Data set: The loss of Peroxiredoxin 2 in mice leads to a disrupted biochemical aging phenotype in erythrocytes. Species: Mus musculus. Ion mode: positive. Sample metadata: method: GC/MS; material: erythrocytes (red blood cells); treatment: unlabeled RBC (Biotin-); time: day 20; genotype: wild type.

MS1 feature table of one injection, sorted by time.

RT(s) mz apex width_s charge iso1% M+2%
732 59.1 6.9e4 1 - - -
732 214.2 6.3e4 1 - - -
732 154.2 6.0e4 1 - - -
732 142.0 1.1e5 1 - - -
732 86.1 9.6e4 1 - - -
732 130.2 7.3e4 1 - - -
732 171.3 6.3e4 2 - - -
733 146.5 1.1e5 2 - - -
734 204.3 1.1e5 2 - - -
734 387.2 8.8e4 1 - - -
734 117.1 1.1e5 2 - - -
734 217.2 7.5e4 2 - - -
734 205.1 7.0e4 2 - - -
734 93.1 6.4e4 1 - - -
734 149.1 6.1e4 3 - - -
734 221.2 9.9e4 2 - - -
734 76.1 8.1e4 3 - - -
735 133.3 6.8e4 2 - - -
735 280.7 6.0e4 3 - - -
736 209.1 9.7e4 6 - - -
736 93.0 7.5e4 5 - - -
737 96.0 8.4e4 1 - - -
737 77.2 1.0e5 2 - - -
739 69.0 6.8e4 1 - - -
739 206.1 6.7e4 3 - - -
739 132.8 7.2e4 1 - - -
739 66.2 6.5e4 1 - - -
741 55.2 6.1e4 6 - - -
741 96.0 8.1e4 1 - - -
741 204.2 6.4e4 2 - - -
741 146.6 1.3e5 3 - - -
742 57.2 6.1e4 2 - - -
742 299.0 8.0e4 2 - - -
742 282.1 8.9e4 3 - - -
744 299.2 1.4e5 1 - - -
744 341.3 8.5e4 1 1 24 -
744 209.3 8.5e4 2 - - -
744 357.1 6.6e4 1 - - -
744 315.1 6.6e4 4 - - -
744 129.1 7.1e4 2 - - -
744 300.1 9.2e4 2 - - -
744 146.0 8.1e4 2 - - -
744 97.1 6.3e4 2 - - -
745 71.1 2.9e5 1 - - -
745 105.1 2.8e5 1 - - -
745 104.2 2.4e5 1 - - -
745 78.1 2.0e5 1 - - -
745 89.4 1.5e5 1 - - -
745 69.1 1.5e5 1 - - -
745 56.1 1.3e5 1 - - -
745 77.1 1.2e5 2 - - -
745 117.1 1.2e5 1 - - -
745 119.2 1.1e5 1 - - -
745 85.0 1.0e5 1 - - -
745 65.1 9.4e4 1 - - -
745 103.0 8.4e4 2 - - -
745 131.2 7.0e4 5 - - -
745 54.1 6.6e4 1 - - -
745 85.2 1.5e5 2 - - -
745 70.1 1.4e5 1 - - -
745 96.1 1.3e5 1 - - -
745 79.1 1.1e5 1 - - -
745 80.2 7.2e4 1 - - -
745 76.2 6.6e4 1 - - -
745 72.5 1.5e5 2 - - -
746 282.3 7.9e4 4 - - -
747 74.3 9.7e4 2 - - -
747 133.3 8.4e4 3 - - -
747 299.1 1.2e5 2 - - -
748 221.2 1.2e5 1 1 24 16
748 341.1 9.0e4 1 - - -
748 429.1 8.6e4 2 - - -
748 72.2 8.2e4 2 - - -
749 281.1 1.5e5 6 - - -
749 132.6 7.0e4 3 - - -
749 131.1 6.2e4 2 - - -
750 74.6 1.9e5 2 - - -
750 93.1 7.0e4 3 - - -
750 205.2 1.0e5 3 - - -
750 387.2 1.0e5 1 - - -
750 299.2 2.7e5 1 1 18 17
750 128.9 1.9e5 1 1 13 -
750 217.2 1.2e5 1 1 22 -
750 132.2 5.9e4 2 - - -
750 146.7 1.2e5 3 - - -
750 205.5 9.3e4 2 - - -
751 76.8 6.9e4 3 - - -
753 96.0 1.1e5 2 - - -
753 221.2 6.4e4 4 - - -
754 370.3 6.0e4 2 - - -
754 315.2 2.9e5 1 1 12 17
754 191.2 1.7e5 2 - - -
754 206.3 1.4e5 3 - - -
754 205.9 1.4e5 1 - - -
754 149.2 1.3e5 2 - - -
754 357.2 1.3e5 1 - - -
754 83.3 1.3e5 1 - - -
754 209.1 1.1e5 4 - - -
754 271.3 1.1e5 1 - - -
754 57.1 9.0e4 2 - - -
754 345.3 8.4e4 1 - - -
754 211.3 7.5e4 2 - - -
754 56.0 6.9e4 3 - - -
754 130.4 6.5e4 1 - - -
754 314.3 6.5e4 3 - - -
754 201.8 6.0e4 2 - - -
754 388.1 2.0e5 1 - - -
754 72.1 1.8e5 1 - - -
754 133.1 1.7e5 2 - - -
754 203.4 1.7e5 2 - - -
754 69.1 1.7e5 2 - - -
754 190.5 1.5e5 1 - - -
754 148.1 1.3e5 2 - - -
754 189.1 1.1e5 1 - - -
754 386.3 9.6e4 1 - - -
754 146.3 9.2e4 3 - - -
754 135.1 7.8e4 2 - - -
754 210.6 7.7e4 2 - - -
754 70.2 7.0e4 1 - - -
754 59.1 6.6e4 2 - - -
754 211.1 6.5e4 1 - - -
754 358.3 6.3e4 1 1 33 -
754 142.0 6.1e4 1 - - -
755 150.3 1.0e5 1 - - -
755 280.9 9.0e4 2 - - -
755 116.1 8.5e4 1 - - -
755 54.1 7.4e4 2 - - -
755 118.2 7.3e4 2 - - -
755 117.1 2.7e5 1 - - -
755 80.0 2.7e5 1 - - -
755 93.1 2.4e5 1 - - -
755 77.1 2.2e5 1 - - -
755 74.1 2.1e5 3 - - -
755 67.1 1.9e5 1 - - -
755 91.1 1.7e5 2 - - -
755 55.1 1.6e5 2 - - -
755 119.1 1.4e5 1 - - -
755 131.0 1.3e5 2 - - -
755 78.0 1.3e5 2 - - -
755 105.2 1.2e5 1 - - -
755 81.1 1.1e5 2 - - -
755 96.2 9.6e4 4 - - -
755 106.1 9.4e4 1 - - -
755 94.1 8.9e4 1 - - -
755 76.1 7.9e4 2 - - -
755 133.6 7.2e4 1 - - -
755 120.2 6.3e4 2 - - -
756 95.0 9.4e4 1 - - -
756 92.1 7.1e4 1 - - -
756 132.2 7.0e4 3 - - -
756 145.1 6.2e4 4 - - -
756 66.2 6.2e4 2 - - -
756 341.3 6.3e4 2 - - -
757 258.2 1.8e5 1 - - -
759 132.3 6.6e4 2 - - -
759 56.1 1.7e5 1 - - -
759 148.2 1.3e5 1 - - -
759 57.1 1.3e5 1 - - -
759 341.1 7.1e4 5 - - -
759 283.1 6.2e4 2 - - -
760 131.0 6.3e4 4 - - -
760 55.1 7.7e4 6 - - -
760 72.0 6.1e4 5 - - -
760 69.0 5.9e4 4 - - -
761 221.1 9.8e4 2 - - -
761 281.1 1.4e5 9 - - -
761 282.1 7.0e4 2 - - -
761 205.5 7.8e4 1 - - -
761 57.2 6.7e4 2 - - -
762 239.2 6.1e4 1 - - -
763 75.9 6.6e4 2 - - -
763 299.1 1.4e5 1 1 24 -
763 193.1 7.7e4 3 - - -
764 146.6 1.3e5 2 - - -
764 96.1 8.7e4 2 - - -
765 217.2 6.1e4 1 - - -
765 77.1 7.5e4 1 - - -
765 193.1 5.9e4 2 - - -
766 209.1 1.2e5 7 - - -
767 206.3 1.1e5 7 - - -
767 221.2 8.5e4 1 - - -
767 56.0 6.2e4 1 - - -
767 149.0 6.1e4 2 - - -
768 204.1 7.5e4 2 - - -
768 191.1 1.1e5 3 - - -
769 77.0 9.5e4 2 - - -
769 283.2 6.4e4 1 - - -
770 96.3 6.2e4 3 - - -
771 299.1 1.0e5 2 - - -
771 204.2 1.0e5 2 - - -
771 206.2 1.0e5 3 - - -
771 131.0 7.4e4 2 - - -
771 205.2 7.1e4 1 - - -
771 245.3 1.1e5 1 - - -
771 146.2 7.5e4 3 - - -
771 129.1 6.6e4 1 - - -
771 149.2 7.1e4 2 - - -
772 148.8 8.0e4 2 - - -
773 221.2 2.2e5 1 1 20 19
773 354.9 8.9e4 1 - - -
